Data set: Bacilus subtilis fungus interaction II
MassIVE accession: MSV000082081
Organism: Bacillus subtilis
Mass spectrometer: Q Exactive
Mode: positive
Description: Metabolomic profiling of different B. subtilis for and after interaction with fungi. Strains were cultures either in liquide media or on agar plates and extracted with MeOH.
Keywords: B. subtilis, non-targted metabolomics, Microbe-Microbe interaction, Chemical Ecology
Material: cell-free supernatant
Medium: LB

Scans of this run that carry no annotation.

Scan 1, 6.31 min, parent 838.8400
90.9769; 0.255
111.8694; 0.029
132.9479; 0.028
158.9640; 0.413
226.9520; 1.000
294.9394; 0.033
362.9274; 0.255
430.9153; 0.191
481.0039; 0.029

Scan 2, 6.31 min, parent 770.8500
90.9767; 0.299
158.9642; 0.487
226.1402; 0.025
226.9520; 1.000
289.9023; 0.023
294.9371; 0.045
304.7021; 0.024
362.9263; 0.246
422.9193; 0.024
430.9135; 0.120
597.4958; 0.028

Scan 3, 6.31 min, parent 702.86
88.0538; 0.024
89.8951; 0.023
90.9768; 0.466
158.9644; 0.681
226.9519; 1.000
294.9401; 0.032
322.3614; 0.029
362.9268; 0.165
420.7834; 0.030

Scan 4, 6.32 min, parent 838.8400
82.0860; 0.026
90.9766; 0.299
118.1005; 0.025
158.9647; 0.490
194.0169; 0.036
226.9518; 1.000
294.9366; 0.032
362.9255; 0.225
430.9159; 0.171
808.9650; 0.034

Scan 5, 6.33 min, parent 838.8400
90.9767; 0.247
128.1355; 0.024
158.9645; 0.392
226.9519; 1.000
362.9264; 0.242
430.9135; 0.200
484.3238; 0.034
523.2551; 0.029
736.7645; 0.030
738.6500; 0.034

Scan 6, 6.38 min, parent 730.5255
450.2075; 0.025
488.2589; 0.029
506.2744; 0.102
512.6218; 0.024
575.4454; 0.028
618.4025; 0.179
730.5242; 1.000

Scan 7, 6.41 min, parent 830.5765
129.1537; 0.028
260.1650; 0.155
270.1499; 0.049
288.1585; 0.121
306.1697; 0.058
316.1571; 0.043
334.1643; 0.139
345.1883; 0.040
450.3743; 0.037
658.4244; 0.058
770.5547; 0.159
830.5760; 1.000

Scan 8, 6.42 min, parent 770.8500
90.9767; 0.318
158.9644; 0.516
226.9297; 0.046
226.9518; 1.000
294.9398; 0.034
362.9287; 0.206
430.9141; 0.083
581.5740; 0.021

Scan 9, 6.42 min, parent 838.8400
90.9768; 0.250
158.9646; 0.393
226.9520; 1.000
362.9268; 0.231
430.9133; 0.166
730.8202; 0.026
759.5020; 0.027

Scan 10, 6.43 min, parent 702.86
90.9768; 0.435
93.0189; 0.023
117.0356; 0.021
135.8213; 0.022
158.9644; 0.561
199.1987; 0.022
226.9520; 1.000
242.9977; 0.020
294.9403; 0.041
362.9261; 0.209
402.3505; 0.021
500.0533; 0.023

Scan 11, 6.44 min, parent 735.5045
165.0918; 0.043
193.0858; 0.298
221.0818; 0.189
239.0917; 0.188
257.1023; 0.247
263.8175; 0.025
280.0930; 0.028
478.7196; 0.032
563.3503; 0.037
658.9313; 0.032
675.4720; 0.085
735.5028; 1.000

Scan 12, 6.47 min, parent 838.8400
90.9767; 0.266
158.9644; 0.512
226.9520; 1.000
282.9787; 0.022
294.9384; 0.039
362.9276; 0.342
430.9155; 0.164
432.3557; 0.024
503.1205; 0.025
571.2866; 0.025
598.2107; 0.021
622.1716; 0.026
625.6676; 0.023

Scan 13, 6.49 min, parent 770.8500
90.9768; 0.336
158.9644; 0.488
226.9520; 1.000
294.9389; 0.056
362.9273; 0.243
430.9129; 0.119
576.1855; 0.021

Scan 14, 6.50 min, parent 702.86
90.9768; 0.359
158.9646; 0.380
226.9519; 1.000
294.9398; 0.028
362.9278; 0.197

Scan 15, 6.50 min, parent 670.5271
163.0766; 0.097
181.0501; 0.314
207.0645; 0.131
209.0812; 0.205
235.0588; 0.072
253.0713; 1.000
309.1346; 0.456
327.1440; 0.118
383.2067; 0.073
633.7493; 0.057

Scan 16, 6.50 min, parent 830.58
242.1550; 0.096
243.1363; 0.040
260.1644; 0.044
270.1499; 0.046
288.1609; 0.198
316.1533; 0.055
334.1671; 0.049
352.1774; 0.038
391.9914; 0.036
486.2802; 0.062
598.4005; 0.033
658.4324; 0.118
770.5534; 0.164
830.5765; 1.000

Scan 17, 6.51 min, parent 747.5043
133.1015; 0.023
159.0813; 0.029
161.0600; 0.026
161.0962; 0.112
177.0913; 0.086
187.0763; 0.131
189.0910; 0.099
205.0863; 0.609
207.1019; 0.025
223.0967; 0.146
233.0816; 0.230
251.0916; 0.683
269.1017; 0.185
303.9137; 0.025
317.1715; 0.025
403.2133; 0.029
463.2312; 0.044
515.3314; 0.021
575.3533; 0.089
635.3745; 0.024
687.4784; 0.127
747.5018; 1.000

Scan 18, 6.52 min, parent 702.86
90.9767; 0.238
158.9644; 0.462
177.2263; 0.022
226.9518; 1.000
320.2365; 0.022
343.0776; 0.021
356.9807; 0.025
362.9272; 0.141
643.2198; 0.021

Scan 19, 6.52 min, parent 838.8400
90.9768; 0.223
158.9642; 0.474
215.1213; 0.022
226.9519; 1.000
294.9369; 0.037
362.9274; 0.196
430.9142; 0.231
447.9853; 0.024
462.4212; 0.022
491.3142; 0.024
757.4177; 0.030

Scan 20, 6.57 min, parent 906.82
90.9769; 0.295
158.9646; 0.501
180.7990; 0.036
226.9520; 1.000
292.7597; 0.034
301.9909; 0.031
362.9259; 0.241
399.9417; 0.037
430.9154; 0.131
433.8444; 0.040
444.2588; 0.038
804.3634; 0.041

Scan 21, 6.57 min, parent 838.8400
90.9767; 0.280
158.9643; 0.471
226.9296; 0.036
226.9520; 1.000
294.9403; 0.035
362.9266; 0.252
430.9140; 0.144
645.5787; 0.022
735.8202; 0.025
760.0992; 0.030

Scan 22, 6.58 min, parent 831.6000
88.8823; 0.025
91.0575; 0.039
299.0625; 0.124
355.0723; 0.068
424.7396; 0.031
607.3442; 0.035
719.4745; 0.148
727.5521; 0.034
802.6276; 0.041
831.5954; 1.000

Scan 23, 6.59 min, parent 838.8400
82.9760; 0.021
90.9768; 0.309
158.9642; 0.535
226.9520; 1.000
294.9379; 0.034
362.9264; 0.365
430.9167; 0.202
586.1691; 0.026

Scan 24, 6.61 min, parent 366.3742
81.0702; 0.195
83.0857; 0.339
85.1016; 0.104
93.0700; 0.055
95.0857; 0.224
96.9243; 0.043
97.0650; 0.070
97.1013; 0.305
100.0759; 0.201
107.0862; 0.057
109.1016; 0.107
111.0804; 0.050
111.1173; 0.095
114.0919; 0.085
121.1018; 0.082
135.1169; 0.188
149.1327; 0.085
163.1502; 0.053
254.2479; 0.060
331.3350; 0.228
342.7349; 0.045
349.3471; 0.259
366.3731; 1.000

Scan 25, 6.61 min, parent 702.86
90.9768; 0.276
158.9645; 0.437
226.9520; 1.000
294.9377; 0.028
362.9272; 0.285
381.8774; 0.021
430.9116; 0.030

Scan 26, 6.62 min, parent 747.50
133.1014; 0.024
159.0808; 0.030
161.0966; 0.057
177.0912; 0.091
187.0752; 0.033
189.0915; 0.068
205.0864; 0.372
223.0970; 0.074
233.0822; 0.124
251.0918; 1.000
269.1021; 0.165
463.2293; 0.020
575.3604; 0.046
747.5016; 0.591

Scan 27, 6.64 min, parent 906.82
90.9768; 0.242
95.8886; 0.030
158.9647; 0.305
193.1975; 0.031
226.9521; 1.000
248.2518; 0.027
281.3324; 0.029
297.2211; 0.028
362.9274; 0.194
424.4589; 0.036
430.9138; 0.127
513.8023; 0.033

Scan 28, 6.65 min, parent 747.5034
107.0858; 0.043
151.0757; 0.118
159.0810; 0.040
161.0960; 0.052
182.0814; 0.043
189.0904; 0.056
205.0862; 0.450
206.0889; 0.258
233.0820; 0.220
234.0843; 0.047
251.0919; 1.000
252.0958; 0.416
269.1022; 0.115
425.4134; 0.036
636.4150; 0.051
688.4877; 0.058

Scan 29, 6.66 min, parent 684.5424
133.0651; 0.026
151.0757; 0.060
161.0601; 0.029
179.0707; 0.124
189.0548; 0.032
197.0809; 0.114
207.0654; 0.146
225.0763; 1.000
243.0876; 0.098
355.2140; 0.033

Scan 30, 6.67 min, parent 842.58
255.1392; 0.060
282.1483; 0.067
300.1588; 0.105
346.1652; 0.241
364.1769; 0.065
370.4499; 0.065
418.0978; 0.068
474.8540; 0.061
822.2662; 0.066
842.5776; 1.000
